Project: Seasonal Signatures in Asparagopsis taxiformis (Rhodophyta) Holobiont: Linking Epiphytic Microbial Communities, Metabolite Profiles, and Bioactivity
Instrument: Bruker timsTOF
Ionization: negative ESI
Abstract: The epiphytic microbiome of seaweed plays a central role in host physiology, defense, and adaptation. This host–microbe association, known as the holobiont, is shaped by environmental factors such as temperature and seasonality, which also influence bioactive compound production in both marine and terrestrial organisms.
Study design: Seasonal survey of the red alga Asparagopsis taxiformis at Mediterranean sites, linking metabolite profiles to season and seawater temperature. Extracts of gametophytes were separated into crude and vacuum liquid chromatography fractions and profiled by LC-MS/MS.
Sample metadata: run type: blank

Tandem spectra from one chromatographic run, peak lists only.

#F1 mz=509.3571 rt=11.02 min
411.348	100

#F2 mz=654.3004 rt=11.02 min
312.291	100
484.304	42
189.017	20
313.293	17
145.027	11
162.982	10
171.008	10
485.306	7
112.986	6
314.296	5
168.991	4
486.306	4

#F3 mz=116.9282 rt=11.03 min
116.928	100
100.927	61

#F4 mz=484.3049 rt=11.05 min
312.289	100
127.039	80

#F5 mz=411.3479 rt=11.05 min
411.347	100
410.413	88

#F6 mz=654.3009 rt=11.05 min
312.291	100
484.305	25
313.296	16
189.018	14
162.982	8
171.008	6
145.030	6
105.016	6
115.018	5
118.992	4

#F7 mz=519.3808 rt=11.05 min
473.385	100
474.387	41
219.087	7
475.391	6

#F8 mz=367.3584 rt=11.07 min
367.358	100
145.908	16

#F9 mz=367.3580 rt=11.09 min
367.356	100

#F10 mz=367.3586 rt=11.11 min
367.359	100
126.905	7
215.777	6

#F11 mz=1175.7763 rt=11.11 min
1175.781	100
1173.761	23
126.906	13

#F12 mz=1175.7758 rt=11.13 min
1175.780	100
521.260	16

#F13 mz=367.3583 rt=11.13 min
367.359	100
320.056	5
321.187	4

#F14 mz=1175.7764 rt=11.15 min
1175.778	100
1173.751	13
362.355	8

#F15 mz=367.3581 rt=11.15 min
367.358	100
126.906	4

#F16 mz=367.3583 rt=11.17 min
367.359	100
126.905	3

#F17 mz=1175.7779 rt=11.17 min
1175.777	100
1173.762	12

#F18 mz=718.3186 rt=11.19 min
312.292	100
313.294	32
699.561	13

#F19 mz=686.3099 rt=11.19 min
641.575	100
642.574	22

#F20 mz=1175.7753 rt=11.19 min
1175.777	100
1174.766	9

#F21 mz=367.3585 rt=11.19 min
367.358	100
147.346	2

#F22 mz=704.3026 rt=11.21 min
312.292	100
642.576	97
313.294	59

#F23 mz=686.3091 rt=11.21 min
641.569	100
642.571	45
312.293	20
357.285	15

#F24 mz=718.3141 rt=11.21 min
312.292	100
313.296	11
309.259	6

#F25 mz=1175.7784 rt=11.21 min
1175.781	100
126.908	8
257.157	8
205.160	8

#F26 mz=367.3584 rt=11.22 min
367.359	100
126.905	2
317.047	1

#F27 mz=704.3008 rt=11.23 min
312.291	100
642.581	80

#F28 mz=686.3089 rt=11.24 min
641.573	100
312.285	48
642.573	41

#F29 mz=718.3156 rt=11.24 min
312.292	100
313.297	20

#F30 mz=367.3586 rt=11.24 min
367.358	100

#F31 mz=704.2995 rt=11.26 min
312.290	100
643.580	25
641.580	20

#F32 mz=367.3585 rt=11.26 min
367.358	100

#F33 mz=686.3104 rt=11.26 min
641.576	100
642.574	33
312.291	30
113.289	15

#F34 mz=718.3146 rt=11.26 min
312.290	100
313.295	30
578.265	7

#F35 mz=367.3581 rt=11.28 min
367.358	100
233.054	1

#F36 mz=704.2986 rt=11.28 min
312.290	100
642.579	55
643.562	31
313.297	26
643.585	24
642.547	21
227.199	17

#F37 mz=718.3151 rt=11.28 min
312.290	100
313.296	33
314.300	12
670.599	9

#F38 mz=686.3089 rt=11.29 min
641.574	100
642.573	31
298.262	14
312.283	14

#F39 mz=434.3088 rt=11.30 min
312.290	100
367.357	69

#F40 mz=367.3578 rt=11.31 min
367.358	100
251.162	1

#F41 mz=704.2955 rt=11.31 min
312.291	100

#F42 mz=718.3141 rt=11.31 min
312.291	100
313.298	14

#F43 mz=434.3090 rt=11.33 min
367.355	100
312.291	62

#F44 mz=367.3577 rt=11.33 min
367.358	100

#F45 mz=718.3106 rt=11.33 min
312.292	100
313.293	27

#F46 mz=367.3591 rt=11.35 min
367.359	100
126.904	2

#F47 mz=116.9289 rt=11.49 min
116.928	100
100.924	26

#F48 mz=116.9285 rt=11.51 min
116.928	100
100.926	51

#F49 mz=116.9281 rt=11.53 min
116.929	100
100.928	16

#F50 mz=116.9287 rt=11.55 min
116.929	100
100.925	97

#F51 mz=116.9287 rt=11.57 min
116.928	100
100.926	41

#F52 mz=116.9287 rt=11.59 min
116.928	100
100.934	14
100.925	11

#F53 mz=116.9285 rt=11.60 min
116.929	100
100.926	43

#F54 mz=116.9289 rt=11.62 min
116.928	100
100.925	22

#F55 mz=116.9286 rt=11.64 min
116.928	100
100.926	24

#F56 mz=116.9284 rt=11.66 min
116.929	100
100.926	51

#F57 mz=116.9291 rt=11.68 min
116.928	100
100.926	39

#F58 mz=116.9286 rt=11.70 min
116.929	100
100.925	59

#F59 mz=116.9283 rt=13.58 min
116.930	100
100.927	91

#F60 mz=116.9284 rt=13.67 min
116.929	100
100.924	69

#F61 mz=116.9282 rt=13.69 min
116.930	100
100.927	52

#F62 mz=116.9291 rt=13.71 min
116.928	100
100.925	84

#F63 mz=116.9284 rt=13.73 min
116.929	100
100.925	47
